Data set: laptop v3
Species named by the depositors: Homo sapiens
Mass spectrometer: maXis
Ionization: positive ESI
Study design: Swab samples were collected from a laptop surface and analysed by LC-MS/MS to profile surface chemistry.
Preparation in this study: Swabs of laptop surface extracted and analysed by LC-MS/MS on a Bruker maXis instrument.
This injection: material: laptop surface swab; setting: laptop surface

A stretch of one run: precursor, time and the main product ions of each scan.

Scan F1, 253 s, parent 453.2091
453.208,100 451.264,52 450.249,7 434.258,11 433.257,11 350.170,7
337.199,7 335.181,6 261.108,10 249.114,6 235.169,8 209.079,7
187.117,8 179.101,9 143.085,7 141.090,6 107.085,9 95.087,7

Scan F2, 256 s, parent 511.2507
511.253,100 509.306,31 509.260,29 351.217,25 324.156,24 323.143,35
267.171,24 267.122,62 261.111,29 211.097,41 209.154,26 207.137,29
205.123,25 192.103,25 163.114,29 161.096,25 125.094,29 107.084,27

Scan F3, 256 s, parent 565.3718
565.371,100 563.355,49 562.341,5 508.290,4 503.274,4 375.214,4
375.179,4 351.219,6 337.206,7 322.172,5 309.164,4 303.203,6
277.145,5 267.153,7 261.109,6 249.146,5 217.125,4 161.095,4

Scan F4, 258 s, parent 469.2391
469.238,100 467.300,22 467.262,17 368.213,14 267.161,15 261.107,15
247.146,12 227.123,16 223.092,13 215.067,14 165.086,11 153.121,16
149.096,12 145.101,12 125.095,18 125.001,11 111.047,11 109.926,11

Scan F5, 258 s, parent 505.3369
505.333,100 503.295,34 502.283,11 488.272,12 351.169,11 307.154,14
267.158,24 265.141,25 249.152,10 231.109,10 211.095,12 191.103,12
178.118,10 173.137,14 171.086,14 167.065,11 133.096,13 91.056,13

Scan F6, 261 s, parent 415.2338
403.001,39 397.224,53 283.139,46 233.061,42 227.127,100 226.152,42
211.080,39 188.147,44 171.100,90 167.069,72 151.117,39 147.103,38
145.099,55 132.081,39 127.118,41 97.101,55 92.054,42 91.054,43

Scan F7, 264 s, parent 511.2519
511.251,100 509.309,8 509.243,9 493.238,5 323.147,6 293.166,7
287.118,7 277.175,6 267.120,21 209.050,5 184.075,6 181.117,6
166.091,6 156.070,5 123.083,6 109.100,7 101.058,6 97.063,8

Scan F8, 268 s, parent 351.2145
351.213,100 349.199,27 333.199,19 217.266,9 207.077,12 195.130,17
163.106,9 162.979,10 161.091,16 157.113,10 147.079,10 139.051,9
134.975,9 121.099,9 107.103,9 107.048,10 105.071,16 91.049,9

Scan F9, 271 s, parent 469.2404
469.239,100 467.253,13 467.220,26 466.241,13 281.137,19 261.114,14
259.157,20 245.138,15 234.236,13 225.109,13 211.095,15 205.118,21
189.127,12 153.087,15 149.095,14 143.089,16 105.070,18 91.056,15

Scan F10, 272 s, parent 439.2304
439.231,100 437.279,37 436.273,58 297.206,12 281.164,14 274.199,12
267.123,15 251.126,16 230.116,15 211.103,12 205.127,13 165.088,13
163.105,21 151.102,12 144.094,12 123.080,17 121.070,12 97.064,12

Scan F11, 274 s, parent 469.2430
469.243,100 467.273,13 467.230,8 451.222,10 297.136,7 281.139,9
267.146,6 267.120,7 235.128,7 231.135,7 209.090,9 191.109,11
177.048,7 147.082,6 131.095,6 122.103,6 105.067,9 93.073,7

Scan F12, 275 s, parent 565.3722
565.370,100 563.358,64 547.359,6 546.344,5 545.348,3 491.295,3
489.284,3 465.279,4 450.282,3 449.287,5 448.270,3 447.271,6
421.266,3 379.210,3 365.222,4 363.215,5 267.160,3 251.125,4

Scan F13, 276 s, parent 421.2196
419.242,100 363.228,14 361.233,18 307.676,11 303.162,17 291.161,11
273.150,11 239.107,11 233.115,27 212.107,17 211.094,38 210.941,11
205.121,13 177.127,11 165.092,11 109.105,10 107.081,14 81.905,10

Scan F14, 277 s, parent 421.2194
419.240,100 403.239,5 401.234,10 361.234,8 239.124,5 235.160,5
234.119,5 233.116,7 230.116,5 211.090,8 193.085,5 165.131,5
159.108,5 149.102,5 131.084,9 125.030,5 89.957,5 61.060,5

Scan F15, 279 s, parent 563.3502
563.353,100 561.335,50 560.319,7 547.363,9 507.328,6 504.286,6
463.271,12 447.269,19 421.250,5 379.202,5 363.217,6 361.203,6
307.188,6 279.153,6 277.182,9 267.158,6 213.115,7 131.085,5

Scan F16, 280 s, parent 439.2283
439.231,100 437.257,31 436.275,32 354.215,11 338.897,12 293.186,11
289.139,16 267.121,11 230.149,14 225.034,12 195.112,11 187.038,12
168.029,14 145.099,13 145.061,16 123.081,11 109.102,13 105.069,16

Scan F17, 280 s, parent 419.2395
419.238,100 417.259,29 417.222,16 401.256,5 399.244,6 361.231,11
336.177,5 286.159,6 229.144,7 227.127,16 179.141,5 145.064,5
136.976,6 131.090,6 122.977,5 111.840,5 109.067,8 107.085,10

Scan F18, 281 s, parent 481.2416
481.240,100 479.302,16 479.241,14 343.191,8 281.181,8 187.111,9
175.107,10 167.108,12 159.120,12 157.099,8 143.082,10 133.101,7
131.083,7 123.045,12 115.088,8 109.065,13 105.068,18 97.078,7

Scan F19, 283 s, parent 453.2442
453.246,100 451.268,39 450.245,9 353.957,7 291.161,8 283.091,7
269.173,12 227.122,8 211.100,17 209.115,15 195.136,7 170.053,10
163.110,9 161.138,10 153.088,9 142.075,8 124.999,7 119.084,12

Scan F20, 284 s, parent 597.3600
597.362,100 595.339,25 595.295,14 410.254,7 409.254,18 379.211,10
353.235,12 353.188,6 348.180,5 295.196,6 293.215,5 245.134,7
209.109,7 193.113,5 149.138,5 135.078,7 121.064,6 105.069,6

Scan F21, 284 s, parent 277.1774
277.179,100 193.141,15 178.121,11 171.160,11 162.089,12 162.029,11
158.071,12 142.078,14 131.082,13 128.056,11 121.040,12 116.064,11
110.093,13 104.006,12 103.053,14 99.047,12 95.090,12 62.020,12

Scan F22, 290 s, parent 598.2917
598.299,100 596.351,19 595.352,52 471.303,19 427.229,18 423.221,21
409.257,21 409.182,48 351.178,20 317.176,19 267.146,21 211.095,50
207.140,25 153.086,19 149.092,18 125.099,29 123.078,20 121.096,25

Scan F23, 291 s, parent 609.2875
609.293,98 607.374,100 607.308,44 606.413,34 435.201,35 424.251,21
423.200,43 367.216,21 365.185,36 353.168,19 293.219,27 209.078,32
181.059,20 173.094,47 171.101,22 167.113,25 107.083,21 105.072,25

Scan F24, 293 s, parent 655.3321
655.334,100 653.348,59 652.372,20 609.331,29 593.319,12 467.226,11
455.224,11 439.233,15 437.214,11 335.217,12 335.185,15 239.105,10
227.126,14 211.093,17 181.123,16 137.094,16 125.096,13 97.100,11

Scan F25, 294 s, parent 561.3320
561.338,100 559.322,56 558.300,16 543.325,15 447.267,19 421.260,16
419.233,18 365.235,17 363.215,18 361.203,15 307.196,19 305.164,18
279.154,24 227.126,19 191.101,16 171.103,25 167.102,16 125.096,21

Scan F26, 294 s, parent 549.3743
549.376,100 547.360,48 546.348,4 531.369,4 487.261,3 473.280,3
449.289,3 433.292,4 431.273,5 333.205,3 319.191,3 289.175,3
279.152,5 218.143,3 193.123,3 171.123,3 161.097,3 97.104,3

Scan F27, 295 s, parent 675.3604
673.369,39 672.373,34 488.270,44 487.253,33 473.264,32 351.214,36
241.161,41 227.129,100 207.098,46 179.105,35 171.100,50 163.114,34
161.093,35 159.084,35 125.095,87 109.103,32 107.086,38 97.098,37

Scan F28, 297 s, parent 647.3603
645.392,70 644.393,63 439.233,38 389.224,41 379.226,58 379.200,44
363.210,36 335.182,40 319.193,49 279.159,53 227.127,100 207.102,43
203.149,42 171.102,59 159.118,40 135.079,41 125.094,58 105.067,36

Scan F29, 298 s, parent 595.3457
595.342,100 593.327,53 580.343,21 409.255,23 408.240,15 407.237,34
379.215,23 353.226,14 351.217,29 279.157,18 251.124,12 211.090,17
209.076,18 189.132,16 166.086,14 145.098,12 123.080,14 107.086,12

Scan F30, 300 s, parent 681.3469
681.345,84 679.455,100 679.382,25 679.329,37 635.329,22 493.239,22
337.228,23 279.141,21 211.094,21 197.135,17 189.120,17 184.073,25
181.124,17 177.127,19 157.098,17 125.096,21 125.065,20 107.088,30

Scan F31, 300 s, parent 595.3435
595.344,100 593.355,25 593.321,18 495.248,8 439.230,7 437.212,12
410.225,10 409.221,43 407.226,8 391.208,8 377.190,12 351.214,11
227.131,10 211.094,16 181.082,8 171.097,11 123.078,8 107.084,8

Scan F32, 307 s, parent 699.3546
699.357,100 696.370,27 537.305,65 439.227,21 437.259,22 355.180,19
335.183,17 317.183,20 307.202,16 227.162,17 227.123,41 217.164,17
203.070,17 171.099,24 167.089,18 135.076,17 125.096,16 119.083,23

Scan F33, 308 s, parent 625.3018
623.451,18 623.379,28 623.346,37 622.380,43 438.221,37 437.215,100
411.233,20 355.233,19 299.158,20 211.091,54 177.094,23 173.135,18
171.098,29 161.095,23 155.107,19 151.112,21 125.096,33 109.102,31

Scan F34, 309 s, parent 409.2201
409.221,100 407.244,15 363.213,12 360.923,13 353.210,21 353.201,15
257.046,11 249.211,13 220.128,11 203.068,15 188.081,12 183.132,13
167.069,12 151.117,16 139.111,12 107.085,20 96.091,11 68.903,12

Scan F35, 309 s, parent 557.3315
555.315,54 554.364,51 501.309,55 443.237,74 441.231,55 363.210,50
345.204,70 329.178,56 307.180,57 191.105,59 175.108,49 171.105,60
167.101,59 149.130,100 147.116,60 131.092,52 119.084,58 95.086,51

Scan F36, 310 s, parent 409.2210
409.221,100 407.245,15 364.279,11 337.220,11 306.185,11 257.051,12
247.162,12 213.209,11 189.130,11 189.054,10 160.091,12 160.041,10
157.071,14 151.039,12 147.079,12 141.077,12 108.091,11 53.037,11

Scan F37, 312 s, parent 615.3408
615.342,100 571.315,52 503.286,40 477.270,40 393.223,41 361.233,44
357.201,44 333.203,40 249.114,41 233.121,44 229.126,41 229.089,40
227.126,77 171.102,59 135.113,68 111.080,41 109.100,47 105.067,54

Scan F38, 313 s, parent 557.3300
557.325,79 555.344,57 541.311,51 419.244,56 411.233,47 403.250,45
359.176,42 345.202,53 331.198,44 275.195,60 249.149,44 245.138,40
237.112,44 228.159,64 227.130,100 193.120,43 157.106,43 131.083,40

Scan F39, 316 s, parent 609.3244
609.324,100 607.378,43 607.326,49 606.379,35 423.193,18 421.220,22
337.110,17 335.222,20 265.133,23 243.173,19 227.122,19 209.118,17
199.149,21 189.128,22 187.111,28 185.098,23 145.098,17 133.100,23

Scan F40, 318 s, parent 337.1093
205.130,59 197.012,57 175.076,55 168.043,72 163.113,54 161.992,95
161.116,64 160.988,100 151.063,64 149.100,58 149.054,92 145.132,60
142.032,52 135.078,56 119.009,60 105.033,84 63.933,56 57.074,56

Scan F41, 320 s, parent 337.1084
303.234,50 272.190,59 257.149,57 212.117,55 197.012,61 195.013,98
184.029,51 179.002,95 165.075,73 160.987,70 149.058,54 130.980,63
118.076,56 109.067,73 107.085,62 107.048,63 105.036,100 91.061,68

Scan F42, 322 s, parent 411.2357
411.235,100 361.286,11 270.190,12 261.218,11 234.099,11 214.167,14
211.094,30 200.049,12 199.153,11 193.063,11 185.090,11 178.920,12
164.118,11 133.062,11 132.100,11 121.066,11 117.080,12 95.085,20

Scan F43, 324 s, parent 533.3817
533.381,100 531.363,35 531.302,8 517.360,4 471.275,4 449.304,4
406.216,3 361.236,3 294.212,4 293.175,4 249.160,5 221.116,5
217.143,4 177.082,3 163.112,4 163.071,4 136.144,4 119.087,6

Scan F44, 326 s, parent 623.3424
623.341,100 621.367,41 620.421,21 620.380,16 521.346,13 437.213,21
435.234,37 305.137,13 283.087,14 281.147,15 211.093,22 191.107,13
153.089,16 149.100,16 126.098,13 125.096,16 119.087,20 107.084,20

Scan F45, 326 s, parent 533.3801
533.379,100 531.365,73 530.437,5 530.346,6 530.305,7 419.264,6
361.196,7 335.222,5 333.196,6 317.181,10 307.149,5 223.127,6
217.140,6 193.120,6 184.115,6 171.105,6 163.111,5 107.083,6

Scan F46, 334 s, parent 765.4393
765.438,100 763.456,27 763.417,28 578.339,9 577.330,25 561.319,9
461.270,13 437.216,19 435.264,12 305.177,10 253.155,10 249.102,9
227.125,10 213.106,9 205.134,12 177.088,9 145.103,12 135.111,10

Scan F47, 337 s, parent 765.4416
765.439,100 763.464,69 763.443,45 763.427,44 580.345,21 579.350,39
577.337,27 455.216,22 439.230,20 391.258,19 359.229,19 351.221,37
349.203,21 335.202,27 277.176,23 227.129,39 211.093,22 153.087,19

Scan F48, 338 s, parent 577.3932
575.353,100 405.222,31 361.201,46 337.119,42 325.151,34 321.193,41
307.152,42 277.184,32 275.159,31 275.121,54 274.147,35 255.157,34
193.120,37 191.101,32 163.110,34 161.098,30 135.115,38 133.098,40

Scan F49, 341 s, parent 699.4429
699.443,100 697.429,5 696.397,3 682.446,4 681.430,6 523.294,3
513.251,4 511.339,8 493.322,3 427.242,3 317.169,3 249.104,3
227.128,2 223.140,3 175.111,3 171.106,3 123.084,3 109.102,4

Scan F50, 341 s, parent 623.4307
621.389,100 621.348,65 620.368,55 605.414,53 467.276,50 435.284,54
381.235,49 365.145,55 355.153,65 351.218,52 331.185,45 317.133,45
275.128,46 189.168,49 185.131,42 151.109,59 147.114,62 109.064,55

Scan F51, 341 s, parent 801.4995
801.492,100 799.490,14 615.420,14 543.400,18 515.293,13 485.282,14
437.242,14 359.172,14 327.169,15 249.155,18 209.116,18 207.106,13
190.165,15 185.116,13 163.110,13 149.092,16 147.119,22 121.100,23

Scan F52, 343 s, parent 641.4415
639.414,75 625.440,43 624.434,100 623.425,45 605.412,43 435.323,59
365.137,64 313.210,46 307.208,77 293.197,43 229.153,49 227.136,47
215.146,66 157.099,56 143.108,43 135.081,43 133.101,49 125.096,45

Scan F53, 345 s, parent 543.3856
541.315,100 529.352,35 485.252,35 457.286,34 431.266,40 430.259,44
403.243,53 373.207,37 355.208,40 345.201,63 291.190,39 279.210,41
213.164,35 207.108,41 193.116,58 188.116,38 179.136,36 173.080,35

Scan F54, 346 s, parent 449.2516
449.250,100 447.288,56 447.276,51 411.348,39 335.220,53 334.207,41
333.211,61 307.142,39 263.162,36 249.111,38 229.160,39 197.135,34
195.110,45 167.091,35 163.073,34 162.082,34 161.123,36 107.107,36

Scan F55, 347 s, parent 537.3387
537.336,100 535.364,47 535.324,68 534.380,24 519.314,26 477.333,25
422.270,28 349.234,27 348.214,28 291.196,25 275.202,47 227.127,26
193.148,26 193.121,37 177.125,26 159.113,30 107.084,25 107.047,32

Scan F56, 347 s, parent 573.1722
573.171,100 571.369,21 570.378,6 559.327,6 401.236,12 386.238,6
385.233,11 291.187,7 277.176,7 261.139,6 233.075,11 189.167,7
183.115,7 163.108,7 151.075,7 125.094,7 121.106,6 107.090,8

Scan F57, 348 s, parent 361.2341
361.237,100 359.214,21 300.171,12 248.107,17 240.098,14 205.138,13
201.158,14 195.125,13 194.093,15 179.083,13 173.132,12 165.060,12
162.092,12 122.064,13 111.043,12 107.083,11 101.060,16 63.003,16

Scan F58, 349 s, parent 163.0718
106.035,8 105.033,100 94.927,11

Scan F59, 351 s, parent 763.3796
423.238,5 422.236,27 421.234,100 366.143,3 365.136,8 322.144,3
321.144,19 221.055,6 203.043,4 146.982,12

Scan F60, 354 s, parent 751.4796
751.476,100 749.501,12 749.434,16 623.343,7 491.341,6 409.305,8
407.265,9 393.253,7 367.205,6 365.134,18 311.226,6 307.180,8
283.016,7 211.092,8 184.071,11 163.113,6 137.091,6 107.089,7

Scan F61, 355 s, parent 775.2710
773.505,9 707.447,8 561.344,6 443.246,6 437.289,12 437.192,5
435.286,6 433.246,6 431.250,7 429.303,5 427.213,6 403.213,6
366.140,16 365.137,100 331.232,6 331.203,6 167.115,5 163.111,6

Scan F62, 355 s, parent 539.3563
539.353,100 537.380,19 537.337,42 365.128,22 293.224,17 291.198,19
275.205,23 259.114,21 237.108,16 203.186,21 193.123,19 193.082,21
187.122,17 133.088,16 133.064,24 117.078,16 116.062,16 112.981,16

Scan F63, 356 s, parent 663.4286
663.430,100 661.434,6 645.401,3 545.339,3 463.254,5 367.151,3
366.137,11 365.135,48 319.220,3 313.271,4 245.142,3 244.115,3
228.128,2 227.125,4 195.109,3 165.088,3 143.089,3 121.100,3

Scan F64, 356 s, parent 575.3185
575.317,100 573.410,23 573.305,29 391.205,22 387.214,22 365.136,23
332.188,11 331.185,53 293.214,10 291.191,9 287.144,9 267.130,10
265.108,10 191.200,11 171.109,9 157.096,11 149.102,12 111.043,9

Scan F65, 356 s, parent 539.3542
539.355,100 537.338,75 519.325,16 377.238,14 352.233,17 305.176,14
274.199,13 247.255,13 204.100,13 193.127,21 191.156,13 183.137,18
183.118,13 177.099,14 133.104,24 131.922,15 109.098,20 107.080,13

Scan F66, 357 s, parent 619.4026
619.405,100 617.418,6 617.377,7 617.315,3 616.410,3 615.427,2
604.396,2 419.233,4 363.220,2 351.209,3 322.246,3 321.239,15
318.207,3 317.228,2 307.128,3 184.078,3 183.125,2 135.113,3

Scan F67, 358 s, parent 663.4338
663.430,100 661.424,33 661.376,22 483.365,15 366.141,22 365.141,85
335.120,15 319.191,14 313.271,17 245.139,36 227.129,18 223.134,30
205.120,24 171.102,30 164.125,16 163.111,23 159.114,19 125.096,14

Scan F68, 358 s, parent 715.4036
713.455,17 713.423,18 711.411,17 551.335,10 457.248,11 456.372,42
455.373,100 405.258,13 403.276,11 403.200,9 345.205,10 337.213,10
335.167,9 313.273,17 239.240,13 227.130,12 125.095,18 95.085,10

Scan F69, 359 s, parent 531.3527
531.354,100 529.350,13 416.284,4 415.279,6 389.252,3 371.240,3
358.216,3 343.247,3 332.182,4 331.171,4 291.201,2 245.136,3
227.117,3 221.120,3 171.104,3 153.091,3 145.099,3 125.095,3

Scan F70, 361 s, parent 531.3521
529.352,100 513.357,14 417.281,11 415.278,14 387.248,14 379.203,15
322.182,10 319.230,11 317.162,12 261.107,15 241.143,15 227.126,10
201.149,11 191.106,19 183.106,10 171.103,23 169.113,10 126.106,10

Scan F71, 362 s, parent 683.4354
683.435,100 681.422,4 611.328,2 598.326,3 597.329,3 403.272,2
403.246,2 331.176,3 319.184,2 287.147,3 227.134,2 200.104,3
199.098,3 184.075,4 171.059,2 157.102,2 155.068,2 107.090,2

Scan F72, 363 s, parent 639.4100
639.410,100 637.417,4 637.342,4 636.449,3 636.386,3 567.318,5
553.297,9 391.187,3 375.204,4 366.137,8 365.136,32 363.250,4
215.087,3 199.092,6 185.078,4 184.073,62 171.060,5 124.999,9

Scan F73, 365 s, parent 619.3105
619.307,100 617.423,31 617.378,16 605.441,11 603.362,8 500.377,8
499.359,28 417.260,8 333.209,12 320.245,11 320.236,10 320.225,8
319.187,10 265.100,7 261.186,8 197.133,10 175.153,7 131.080,8

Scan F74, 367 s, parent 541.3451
541.345,100 539.351,31 539.283,4 538.340,9 507.367,3 467.319,3
403.249,3 341.211,3 339.239,3 337.283,3 289.181,3 261.109,4
245.138,5 228.127,4 227.127,7 191.175,3 171.100,3 125.097,4
